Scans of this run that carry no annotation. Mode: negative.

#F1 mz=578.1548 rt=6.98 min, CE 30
125.0234 9
148.9910 8
152.9858 14
164.9863 32
206.9961 11
225.0073 100
226.0101 32
278.2217 9
299.0441 19
300.0497 12
578.1505 17

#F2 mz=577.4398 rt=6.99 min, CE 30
125.0237 6
134.9751 5
148.9912 10
152.9860 14
164.9861 30
206.9975 9
225.0074 100
277.2173 9
299.0446 28
577.4327 17

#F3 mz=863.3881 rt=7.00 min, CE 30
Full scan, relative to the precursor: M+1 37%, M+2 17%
135.0452 12
173.0454 22
431.2232 11
527.3033 12
701.3553 100
863.3856 55

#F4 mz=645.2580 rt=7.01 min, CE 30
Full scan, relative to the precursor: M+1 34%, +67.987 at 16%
577.2701 100

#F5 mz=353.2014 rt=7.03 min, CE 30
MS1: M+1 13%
122.9767 7
353.2001 100

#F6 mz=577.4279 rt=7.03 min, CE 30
125.0236 5
134.9743 4
148.9909 6
152.9861 9
164.9864 33
206.9957 7
225.0076 100
277.2182 11
299.0448 28
577.4305 22

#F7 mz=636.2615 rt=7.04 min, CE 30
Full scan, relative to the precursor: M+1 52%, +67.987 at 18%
116.9281 100
270.8369 4
578.2773 9

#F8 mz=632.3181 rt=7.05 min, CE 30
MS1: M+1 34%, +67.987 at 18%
112.9848 100

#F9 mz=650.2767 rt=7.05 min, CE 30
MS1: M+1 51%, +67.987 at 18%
100.9335 44
130.9430 100

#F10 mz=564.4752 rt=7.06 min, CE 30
224.0697 6
279.2330 100
504.3101 15

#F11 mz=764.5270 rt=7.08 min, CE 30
561.6552 28
563.6562 100
764.5273 43

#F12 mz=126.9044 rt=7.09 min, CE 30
126.9028 100

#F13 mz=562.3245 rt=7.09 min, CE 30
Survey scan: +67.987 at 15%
277.2180 100
280.2361 56
502.3012 28

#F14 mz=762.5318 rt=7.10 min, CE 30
458.8582 19
561.6609 95
563.6556 78
762.5339 100

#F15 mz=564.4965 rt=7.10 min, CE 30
224.0698 8
279.2329 100
504.3103 14

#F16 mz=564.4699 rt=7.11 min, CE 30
224.0691 9
279.2331 100
504.3104 16

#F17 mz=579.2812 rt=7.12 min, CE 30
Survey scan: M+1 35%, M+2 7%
225.0067 14
227.0076 3
411.3138 3
579.2802 100

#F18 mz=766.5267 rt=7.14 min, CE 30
563.6516 94
565.6503 73
766.5286 100

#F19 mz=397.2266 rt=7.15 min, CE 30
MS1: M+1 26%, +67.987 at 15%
397.2276 100

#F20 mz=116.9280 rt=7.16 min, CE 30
100.9251 100

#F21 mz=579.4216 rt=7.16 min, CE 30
122.9756 6
125.0239 9
148.9899 6
152.9861 13
164.9864 28
182.9956 8
206.9963 14
225.0074 100
243.0188 9
279.2338 13
299.0451 27
579.4236 23

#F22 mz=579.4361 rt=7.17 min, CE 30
122.9753 5
125.0242 7
148.9916 8
152.9857 14
164.9861 22
206.9968 11
225.0072 100
243.0187 9
279.2340 12
299.0440 23
579.4302 13

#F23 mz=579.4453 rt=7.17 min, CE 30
125.0233 9
148.9904 5
152.9854 7
164.9861 23
182.9962 5
206.9972 7
225.0073 100
243.0191 8
279.2322 9
299.0441 15
579.4501 18

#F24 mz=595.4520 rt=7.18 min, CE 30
152.9954 100
223.0011 17
241.0120 39
279.2330 89
315.0490 36
333.0591 4

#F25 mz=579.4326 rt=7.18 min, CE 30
122.9755 5
125.0240 7
148.9910 8
152.9857 15
164.9863 18
206.9964 11
225.0074 100
243.0189 10
279.2335 16
299.0447 18
579.4288 10

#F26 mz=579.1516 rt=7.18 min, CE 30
122.9751 5
125.0237 9
148.9904 7
152.9855 11
164.9861 24
206.9967 11
225.0076 100
225.0912 5
243.0177 13
279.2333 10
299.0457 27
579.1550 12

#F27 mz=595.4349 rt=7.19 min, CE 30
152.9954 100
223.0013 20
241.0117 37
279.2330 89
315.0490 38

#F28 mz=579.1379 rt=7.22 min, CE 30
122.9745 4
125.0236 8
148.9919 8
152.9858 14
164.9865 20
182.9958 5
206.9971 9
225.0075 100
243.0180 11
279.2325 17
299.0443 21

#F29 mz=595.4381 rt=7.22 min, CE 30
152.9956 100
223.0012 18
241.0118 40
279.2332 100
315.0491 39

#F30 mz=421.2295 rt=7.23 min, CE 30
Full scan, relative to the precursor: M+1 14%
139.8281 43
269.3463 40
359.1538 100

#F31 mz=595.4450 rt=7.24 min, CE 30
152.9956 100
223.0010 17
241.0116 41
259.0218 4
279.2328 93
315.0492 36

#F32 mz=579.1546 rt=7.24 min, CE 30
125.0240 6
148.9913 8
152.9857 8
164.9859 27
182.9975 4
206.9969 11
225.0075 100
243.0190 11
279.2326 19
299.0448 25
579.1516 13

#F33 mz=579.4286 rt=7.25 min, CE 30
125.0238 4
148.9912 6
152.9866 11
164.9858 23
182.9962 5
206.9961 9
225.0072 100
243.0186 8
279.2323 13
299.0453 18
579.4242 29

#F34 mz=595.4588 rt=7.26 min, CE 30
152.9955 100
223.0005 19
241.0120 38
279.2330 98
279.3315 6
315.0490 37

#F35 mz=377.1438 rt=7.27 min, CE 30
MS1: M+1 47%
100.9335 38
116.9280 100
117.6507 17

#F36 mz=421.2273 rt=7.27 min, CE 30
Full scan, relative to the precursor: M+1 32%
291.0936 100
359.1548 83

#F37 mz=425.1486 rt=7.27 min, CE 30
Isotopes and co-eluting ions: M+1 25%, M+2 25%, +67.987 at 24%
102.9326 56
287.1370 100
365.2493 67

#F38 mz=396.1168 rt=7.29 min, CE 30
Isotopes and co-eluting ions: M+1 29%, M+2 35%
103.9119 24
118.8986 100
119.9066 23
135.9022 37

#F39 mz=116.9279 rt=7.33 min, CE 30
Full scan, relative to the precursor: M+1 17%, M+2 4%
100.1526 31
100.9264 100

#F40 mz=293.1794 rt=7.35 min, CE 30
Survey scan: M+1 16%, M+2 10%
122.8055 13
293.1801 100

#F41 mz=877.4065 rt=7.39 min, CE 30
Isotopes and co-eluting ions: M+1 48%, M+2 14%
173.0452 48
179.0343 15
335.0798 34
513.0999 9
541.3163 100
715.3716 90
877.4008 56

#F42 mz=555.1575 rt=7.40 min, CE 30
122.9754 6
148.9912 8
152.9862 10
164.9861 24
182.9963 6
206.9971 12
225.0075 100
225.0968 5
243.0180 9
255.2331 14
299.0450 28

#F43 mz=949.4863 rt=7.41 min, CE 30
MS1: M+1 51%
245.0437 11
253.2157 13
445.2389 5
481.2579 100
949.4842 20

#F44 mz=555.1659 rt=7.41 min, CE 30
125.0242 10
134.9756 4
148.9916 9
152.9860 13
164.9861 25
182.9966 6
206.9967 12
225.0074 100
243.0180 11
255.2327 15
299.0444 21

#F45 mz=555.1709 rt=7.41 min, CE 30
122.9753 4
125.0237 9
134.9753 4
148.9909 8
152.9860 14
164.9861 26
182.9964 5
206.9966 12
225.0073 100
243.0183 10
255.2328 12
299.0445 24

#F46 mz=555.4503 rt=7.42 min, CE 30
122.9755 5
125.0237 9
134.9748 5
148.9909 8
152.9859 14
164.9861 28
182.9968 5
206.9970 13
225.0074 100
243.0181 12
255.2330 14
299.0443 24
555.4502 17

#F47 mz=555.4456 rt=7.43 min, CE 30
122.9751 5
125.0243 8
134.9757 4
148.9911 8
152.9858 12
164.9862 22
182.9962 5
206.9968 9
225.0074 100
243.0181 11
255.2329 15
299.0441 23
555.4518 15

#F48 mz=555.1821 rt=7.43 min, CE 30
122.9753 4
125.0238 8
148.9905 7
152.9861 12
164.9860 25
182.9968 5
206.9969 11
225.0075 100
243.0186 10
255.2331 15
299.0447 22

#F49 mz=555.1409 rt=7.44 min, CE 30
125.0238 7
148.9908 7
152.9861 12
164.9861 23
182.9967 5
206.9968 10
225.0073 100
243.0184 9
255.2334 14
299.0446 20

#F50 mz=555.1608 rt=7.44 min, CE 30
125.0238 6
148.9912 7
152.9858 12
164.9862 25
182.9963 5
206.9970 11
225.0076 100
243.0182 10
255.2335 13
299.0446 23

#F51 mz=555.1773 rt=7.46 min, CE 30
125.0243 6
148.9906 7
152.9861 14
164.9859 24
182.9973 4
206.9965 11
225.0074 100
225.1007 5
243.0185 10
255.2329 15
299.0441 24
555.1700 25

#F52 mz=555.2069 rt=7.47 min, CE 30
122.9752 5
125.0239 7
148.9910 7
152.9858 13
164.9861 24
206.9967 10
225.0074 100
243.0178 11
255.2332 15
299.0447 21
555.2072 6

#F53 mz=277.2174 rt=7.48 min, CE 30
205.1571 100

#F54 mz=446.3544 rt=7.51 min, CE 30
167.0112 5
277.2168 26
278.2207 100

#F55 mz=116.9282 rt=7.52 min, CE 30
100.9262 100

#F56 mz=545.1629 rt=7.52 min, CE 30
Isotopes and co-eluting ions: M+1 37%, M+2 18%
110.9847 19
151.0167 15
164.9054 72
167.0101 18
178.8838 39
178.9214 27
180.8966 12
193.9074 100
194.9160 55
210.9114 14
219.9245 9
249.9346 16
250.9393 30
252.9223 14
266.9376 24
433.1685 9
527.1494 15
545.1603 26

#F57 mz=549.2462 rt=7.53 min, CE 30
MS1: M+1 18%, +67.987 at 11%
152.9943 30
245.0441 100
253.2193 48
481.2568 29
486.0968 4

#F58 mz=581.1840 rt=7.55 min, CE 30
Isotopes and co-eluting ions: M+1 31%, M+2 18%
152.9953 14
163.8970 16
171.0056 15
172.9556 13
190.9194 9
205.9081 20
206.9165 8
220.9311 12
235.9199 16
236.9265 25
277.2177 100
278.9369 14
310.9645 11
445.2390 20
473.1388 8
490.1421 16
545.1606 21
581.1851 26

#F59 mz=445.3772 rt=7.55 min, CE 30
167.0111 9
277.2175 100

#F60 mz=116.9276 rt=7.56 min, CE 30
100.9262 100

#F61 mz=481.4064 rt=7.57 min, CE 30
152.9956 100
171.0061 17
227.0328 9
245.0433 95
253.2172 26

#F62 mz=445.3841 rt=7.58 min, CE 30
110.9850 5
167.0112 11
277.2174 100
277.3229 5

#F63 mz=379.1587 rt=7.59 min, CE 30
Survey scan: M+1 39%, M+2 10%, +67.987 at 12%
100.9328 27
116.9281 100

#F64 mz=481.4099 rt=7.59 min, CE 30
152.9956 99
171.0061 15
227.0326 11
245.0433 100
253.2174 26

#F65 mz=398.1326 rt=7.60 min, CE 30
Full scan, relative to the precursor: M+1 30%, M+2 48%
103.9118 36
118.8995 100
119.9080 43
135.9018 52
362.1522 28

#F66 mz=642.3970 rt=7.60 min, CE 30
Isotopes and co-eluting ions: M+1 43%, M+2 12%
279.2319 17
362.1557 100
363.1646 22
642.3948 47

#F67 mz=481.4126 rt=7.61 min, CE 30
152.9954 100
171.0061 16
227.0327 8
245.0433 93
253.2172 27

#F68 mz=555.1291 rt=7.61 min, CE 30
125.0238 8
148.9911 10
152.9858 12
164.9857 24
206.9963 11
225.0074 100
255.2328 10
299.0447 26

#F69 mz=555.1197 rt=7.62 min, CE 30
125.0240 9
134.9753 4
148.9913 8
152.9858 12
164.9862 31
206.9970 11
225.0077 100
255.2331 10
299.0444 26

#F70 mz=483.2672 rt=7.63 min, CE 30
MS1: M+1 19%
152.9955 20
155.0001 5
245.0428 11
246.0467 4
247.0484 5
255.2328 100

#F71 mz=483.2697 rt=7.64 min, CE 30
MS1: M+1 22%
152.9953 14
245.0443 5
247.0479 5
255.2328 100

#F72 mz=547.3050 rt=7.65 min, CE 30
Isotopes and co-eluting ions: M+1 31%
347.2563 7
379.2858 100

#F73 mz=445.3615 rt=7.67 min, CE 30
110.9851 4
167.0110 12
277.2175 100

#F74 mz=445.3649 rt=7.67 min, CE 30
110.9853 4
167.0111 10
277.2175 100

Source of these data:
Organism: Ipomoea batatas
MS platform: Shimadzu LCMS-9030
Sample: method: reversed-phase C18, negative mode, Shimadzu LCMS-9030 qTOF; material: leaves; extract: 80% methanol; strain: Jane; number: 2
Title: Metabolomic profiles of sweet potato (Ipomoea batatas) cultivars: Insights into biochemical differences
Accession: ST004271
